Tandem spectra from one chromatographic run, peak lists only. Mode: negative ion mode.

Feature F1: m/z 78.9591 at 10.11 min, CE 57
62.9641:1 78.9591:100

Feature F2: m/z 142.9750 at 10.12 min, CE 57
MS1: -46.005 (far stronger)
53.0374:76 93.6656:73 94.6191:73 108.5762:76 110.2344:86 110.4673:67 139.6857:100

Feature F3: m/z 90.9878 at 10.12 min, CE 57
54.5737:98 54.8331:98 75.5901:100

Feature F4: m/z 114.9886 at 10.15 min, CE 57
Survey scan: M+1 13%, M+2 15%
50.5078:6 78.7109:7 102.9888:100

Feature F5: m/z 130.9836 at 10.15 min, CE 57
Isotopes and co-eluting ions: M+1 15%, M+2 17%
50.6220:25 60.2125:26 102.9885:100 110.1850:23

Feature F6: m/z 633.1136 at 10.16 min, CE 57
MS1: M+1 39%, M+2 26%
167.0440:4 168.0152:25 225.0386:8 250.0667:4 276.0468:12 294.0591:8 326.0407:6 328.0567:8 615.1063:8 633.1175:100

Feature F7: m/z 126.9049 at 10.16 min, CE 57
126.8752:1 126.9049:100 126.9303:1

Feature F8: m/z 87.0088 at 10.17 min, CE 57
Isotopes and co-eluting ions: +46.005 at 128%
85.4151:56 87.0087:100

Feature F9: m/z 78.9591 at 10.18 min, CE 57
78.9590:100

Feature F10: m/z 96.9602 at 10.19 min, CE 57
78.9590:100 96.9602:3

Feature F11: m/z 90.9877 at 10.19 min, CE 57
54.0504:82 55.0545:79 57.9470:85 68.0346:86 81.0106:78 81.8825:100 82.9222:78 85.0380:83 88.9092:79 89.0965:98

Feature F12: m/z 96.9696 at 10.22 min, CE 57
78.9591:100 96.9697:11

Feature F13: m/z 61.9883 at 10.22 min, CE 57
61.9883:100

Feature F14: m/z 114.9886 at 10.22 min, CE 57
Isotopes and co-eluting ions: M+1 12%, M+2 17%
71.0507:7 84.9615:8 102.9887:100 104.9248:10

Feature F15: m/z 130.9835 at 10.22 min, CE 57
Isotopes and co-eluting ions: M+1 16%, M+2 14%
66.0045:61 73.0593:56 102.9884:100 119.0025:74

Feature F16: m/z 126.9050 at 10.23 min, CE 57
126.8821:2 126.9050:100 126.9334:2

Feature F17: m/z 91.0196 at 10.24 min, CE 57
65.7645:100

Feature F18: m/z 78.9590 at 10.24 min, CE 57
62.9640:1 78.9591:100

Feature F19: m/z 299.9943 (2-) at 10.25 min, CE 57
51.9776:5 78.9591:38 111.0200:100 198.9063:14 240.9161:6 367.8232:5 374.9378:14 392.9491:7 488.9709:26 540.7061:6

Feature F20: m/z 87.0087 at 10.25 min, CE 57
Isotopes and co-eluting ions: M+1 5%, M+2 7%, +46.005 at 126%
87.0089:100

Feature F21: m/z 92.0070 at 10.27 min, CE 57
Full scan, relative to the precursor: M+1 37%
60.6395:100 87.9128:99

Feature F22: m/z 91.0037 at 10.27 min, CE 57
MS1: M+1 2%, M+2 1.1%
50.0462:100

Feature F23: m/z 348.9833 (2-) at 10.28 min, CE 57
54.2826:8 78.9590:100 96.9697:77 169.5137:8 198.9057:13 217.0072:29 275.8223:10 302.6904:10 363.0346:8 600.9996:23

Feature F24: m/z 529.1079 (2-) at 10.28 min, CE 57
78.9591:100 92.0276:9 123.8691:10 158.9254:17 289.3848:9 290.0874:16 514.9562:9 529.1089:24 560.7677:10 768.1232:17

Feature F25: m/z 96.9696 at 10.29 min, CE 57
78.9590:100 96.9697:12

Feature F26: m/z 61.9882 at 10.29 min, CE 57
61.9883:100

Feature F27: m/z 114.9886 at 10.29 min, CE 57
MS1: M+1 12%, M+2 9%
66.2697:11 68.2341:11 68.8234:10 94.7978:12 102.9886:100

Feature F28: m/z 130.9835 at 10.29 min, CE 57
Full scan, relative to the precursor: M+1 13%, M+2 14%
51.1616:50 69.2867:46 73.2208:51 85.9978:49 102.9888:100 103.3802:52

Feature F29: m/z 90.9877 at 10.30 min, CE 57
55.3349:82 55.6497:91 66.7847:97 84.8309:100

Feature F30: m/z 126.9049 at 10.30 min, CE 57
51.0567:1 126.9049:100

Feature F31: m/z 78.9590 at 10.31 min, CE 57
62.9640:1 78.9590:100

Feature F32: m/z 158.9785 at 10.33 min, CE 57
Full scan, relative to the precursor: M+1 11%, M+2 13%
86.9937:3 102.9887:69 130.9836:100 158.9780:5

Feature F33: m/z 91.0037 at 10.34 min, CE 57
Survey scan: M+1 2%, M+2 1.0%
53.0500:100 59.0235:87 76.3645:97 87.5044:85

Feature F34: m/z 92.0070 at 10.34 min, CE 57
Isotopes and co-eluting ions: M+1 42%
51.9228:100 58.9954:100 60.0461:87 64.0624:91 65.9121:95 73.0582:97 80.0160:96 85.0232:89 85.8891:85 85.9182:89

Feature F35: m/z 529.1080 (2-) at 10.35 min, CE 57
78.9591:100 87.0087:7 96.9694:9 111.0203:7 121.0294:4 158.9253:13 237.5376:5 290.0878:30 529.1081:16 768.1276:29

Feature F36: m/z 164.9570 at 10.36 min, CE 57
52.0011:4 71.0199:3 78.9590:100 96.9696:78 120.9545:17 136.9489:5

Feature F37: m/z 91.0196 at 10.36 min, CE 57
65.0320:97 65.0517:100

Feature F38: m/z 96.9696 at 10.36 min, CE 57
78.9590:100 96.9696:13

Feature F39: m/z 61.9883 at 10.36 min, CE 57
61.9882:100

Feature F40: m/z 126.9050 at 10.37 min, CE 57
68.9807:1 75.9316:1 126.9049:100

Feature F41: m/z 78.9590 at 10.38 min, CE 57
78.9591:100

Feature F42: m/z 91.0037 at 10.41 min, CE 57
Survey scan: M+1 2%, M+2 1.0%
63.7503:100 67.3503:89

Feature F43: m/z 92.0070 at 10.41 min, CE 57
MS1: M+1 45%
51.0703:82 53.0337:87 54.9388:87 58.0100:79 70.0207:96 77.9511:72 78.9757:72 81.9209:74 84.1174:100 85.1079:79

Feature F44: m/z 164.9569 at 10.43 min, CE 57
57.0358:5 78.9591:99 96.9697:100 120.9543:10 136.9323:12

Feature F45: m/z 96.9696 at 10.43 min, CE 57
78.9590:100 96.9696:11

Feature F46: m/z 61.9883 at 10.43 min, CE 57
61.9883:100

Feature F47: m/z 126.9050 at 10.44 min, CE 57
68.9413:1 93.0219:1 94.9320:1 104.9166:1 126.9049:100

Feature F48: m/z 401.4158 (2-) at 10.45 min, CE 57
66.3367:12 78.9591:100 115.5775:13 134.0473:99 171.9360:13 197.9724:12 328.8104:12 358.7130:12 382.7490:18 418.0408:14

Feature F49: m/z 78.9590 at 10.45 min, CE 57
55.9025:1 78.9590:100

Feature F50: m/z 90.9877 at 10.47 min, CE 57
69.5396:100 78.9969:87

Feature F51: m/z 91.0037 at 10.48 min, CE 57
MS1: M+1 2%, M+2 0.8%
73.7933:100

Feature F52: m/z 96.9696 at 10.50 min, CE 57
78.9590:100 96.9696:13

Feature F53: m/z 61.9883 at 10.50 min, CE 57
61.9883:100

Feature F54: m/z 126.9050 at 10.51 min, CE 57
82.0317:1 126.9049:100

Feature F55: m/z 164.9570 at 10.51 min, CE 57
56.9136:4 62.0539:5 78.9590:100 79.9913:6 96.9695:87 120.9547:9 136.9321:16

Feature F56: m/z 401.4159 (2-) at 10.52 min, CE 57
78.9589:53 107.0366:11 118.4330:6 134.0473:100 244.4535:7 306.4086:10 331.4065:8 382.7482:16 478.7729:9 496.7780:8

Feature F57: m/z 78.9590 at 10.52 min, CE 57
62.9642:1 78.9591:100

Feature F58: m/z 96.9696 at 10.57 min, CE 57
78.9591:100 96.9696:12

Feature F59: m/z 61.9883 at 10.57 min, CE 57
61.9883:100

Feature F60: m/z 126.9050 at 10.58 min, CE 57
85.9174:1 109.9232:1 126.9049:100

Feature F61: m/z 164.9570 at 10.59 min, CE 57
78.9591:91 96.9696:100 104.9225:7 120.9545:7 132.9144:6 136.9316:17 140.1452:6

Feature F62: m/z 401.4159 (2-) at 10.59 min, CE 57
78.9591:43 107.0365:12 134.0472:100 306.4112:7 315.4164:5 331.4115:4 382.7521:17 414.7423:5 478.7746:10 496.7826:5

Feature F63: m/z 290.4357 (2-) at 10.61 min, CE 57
57.3187:8 78.4675:9 78.9590:100 82.2450:8 111.0197:18 164.0616:10 247.8570:10 324.7995:20

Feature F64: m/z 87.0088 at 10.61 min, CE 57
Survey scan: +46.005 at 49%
56.3752:74 87.0090:100

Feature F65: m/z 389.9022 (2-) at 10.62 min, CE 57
78.9591:100 84.6170:15 94.2928:17 111.0198:66 139.1044:16 304.2913:19 382.7495:30 467.4971:20

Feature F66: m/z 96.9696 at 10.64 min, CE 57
78.9590:100 96.9696:13

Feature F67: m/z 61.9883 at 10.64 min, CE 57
61.9882:100

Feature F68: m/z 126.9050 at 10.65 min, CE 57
78.0239:1 126.9049:100

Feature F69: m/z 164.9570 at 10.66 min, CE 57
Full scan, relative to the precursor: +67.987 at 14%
56.9854:5 78.9591:100 96.9695:95 136.9322:12

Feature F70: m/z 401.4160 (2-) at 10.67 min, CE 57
78.9591:44 107.0362:11 134.0472:100 208.8906:3 306.4080:6 322.4072:3 382.7513:18 414.7420:4 478.7728:10 496.7808:5

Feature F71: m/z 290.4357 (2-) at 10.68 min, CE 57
78.9590:100 91.8573:9 111.0199:12 111.2532:11 146.2496:10 155.8370:9 199.9423:12 324.8012:12 459.6391:10 535.8752:13

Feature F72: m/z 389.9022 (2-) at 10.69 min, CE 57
78.9590:100 109.3011:9 111.0199:68 219.5874:9 262.1075:10 273.3910:11 282.3996:12 294.8953:20 363.3437:9 382.7508:26

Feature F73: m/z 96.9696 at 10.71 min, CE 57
78.9590:100 96.9696:12

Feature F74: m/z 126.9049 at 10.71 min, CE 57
72.9260:1 126.9049:100

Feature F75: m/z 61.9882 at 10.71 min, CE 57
61.9882:100

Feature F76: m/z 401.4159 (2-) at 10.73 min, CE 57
78.9590:50 107.0362:12 134.0472:100 217.9262:7 306.4104:10 315.4147:5 322.4048:6 382.7508:18 478.7732:9 496.7809:7

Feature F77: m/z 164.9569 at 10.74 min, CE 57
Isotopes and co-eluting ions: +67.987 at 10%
78.9591:90 96.9697:100 108.9374:6 112.9883:6 120.9925:6 136.9326:7 162.0559:5

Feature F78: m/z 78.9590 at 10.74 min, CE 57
55.9092:1 62.9641:1 78.9591:100

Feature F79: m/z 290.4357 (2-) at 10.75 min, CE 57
51.0284:10 78.9591:100 104.3311:10 111.0196:14 147.0462:8 161.6203:8 526.6220:11 535.8701:14

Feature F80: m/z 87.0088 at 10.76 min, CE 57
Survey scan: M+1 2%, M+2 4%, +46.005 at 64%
61.6852:57 87.0088:100

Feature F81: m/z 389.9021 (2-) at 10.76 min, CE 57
73.5140:9 78.9590:100 110.0361:12 111.0201:67 273.3936:12 282.3999:13 294.8954:22 382.7533:26 427.9630:10 770.8819:8

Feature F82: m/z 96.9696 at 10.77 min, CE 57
78.9590:100 96.9696:13

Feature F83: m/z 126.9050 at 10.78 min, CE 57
76.0780:1 126.9050:100

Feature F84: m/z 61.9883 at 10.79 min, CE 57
61.9882:100

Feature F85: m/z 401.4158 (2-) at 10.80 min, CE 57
78.9591:59 107.0361:10 134.0472:100 217.9194:6 306.4093:11 315.4165:5 382.7503:18 414.7427:5 478.7728:9 496.7821:7

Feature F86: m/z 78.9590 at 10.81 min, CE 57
60.0119:1 62.9644:1 78.9591:100

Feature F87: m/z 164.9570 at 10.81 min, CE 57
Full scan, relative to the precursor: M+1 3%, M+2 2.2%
78.9590:83 96.8744:4 96.9696:100 136.9327:9 137.9540:4

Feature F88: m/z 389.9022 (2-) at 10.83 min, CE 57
78.9590:100 111.0199:75 218.0570:11 273.3938:15 282.3996:17 294.8965:22 302.6974:8 382.7513:22 400.7641:8 478.7742:11

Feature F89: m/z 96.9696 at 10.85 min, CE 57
78.9590:100 96.9696:12

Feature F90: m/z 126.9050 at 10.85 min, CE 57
52.9193:1 71.9112:1 114.1003:1 126.9049:100

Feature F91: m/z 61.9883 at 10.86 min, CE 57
61.9882:100

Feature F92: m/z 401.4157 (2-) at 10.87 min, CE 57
78.9591:67 107.0367:8 108.4267:7 134.0471:100 217.9166:11 217.9394:11 306.4097:11 322.4038:7 382.7512:17 478.7720:13

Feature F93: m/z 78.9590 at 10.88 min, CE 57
62.9639:1 78.9591:100

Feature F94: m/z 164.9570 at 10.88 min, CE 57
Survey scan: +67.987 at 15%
66.7478:3 78.2645:3 78.9590:82 96.9696:100 125.3830:4 136.9316:4

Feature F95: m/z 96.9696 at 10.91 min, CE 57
78.9590:100 96.9696:13

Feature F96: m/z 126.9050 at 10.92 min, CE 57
126.8773:2 126.9050:100 126.9275:1 126.9357:1

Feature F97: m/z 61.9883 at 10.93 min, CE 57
61.9883:100

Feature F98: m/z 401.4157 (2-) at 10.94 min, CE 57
61.4652:7 75.4253:6 75.8090:7 78.9591:60 83.9979:7 107.0360:9 116.6100:7 134.0473:100 225.4005:8 382.7552:14

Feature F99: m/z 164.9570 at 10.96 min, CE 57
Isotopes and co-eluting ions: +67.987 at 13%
63.3602:4 65.5073:5 78.9590:97 96.9697:100 132.2302:5 162.0958:4

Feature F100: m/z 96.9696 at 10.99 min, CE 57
78.9591:100 96.9696:13

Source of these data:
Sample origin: Homo sapiens; Rickettsia parkeri
Instrument: Thermo Q Exactive HF hybrid Orbitrap
Treatment: Rickettsia parkeri infection
Time: 4 days
Strain: A549
Material: A549 cells
This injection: genotype: Rickettsia parkeri & human
Title: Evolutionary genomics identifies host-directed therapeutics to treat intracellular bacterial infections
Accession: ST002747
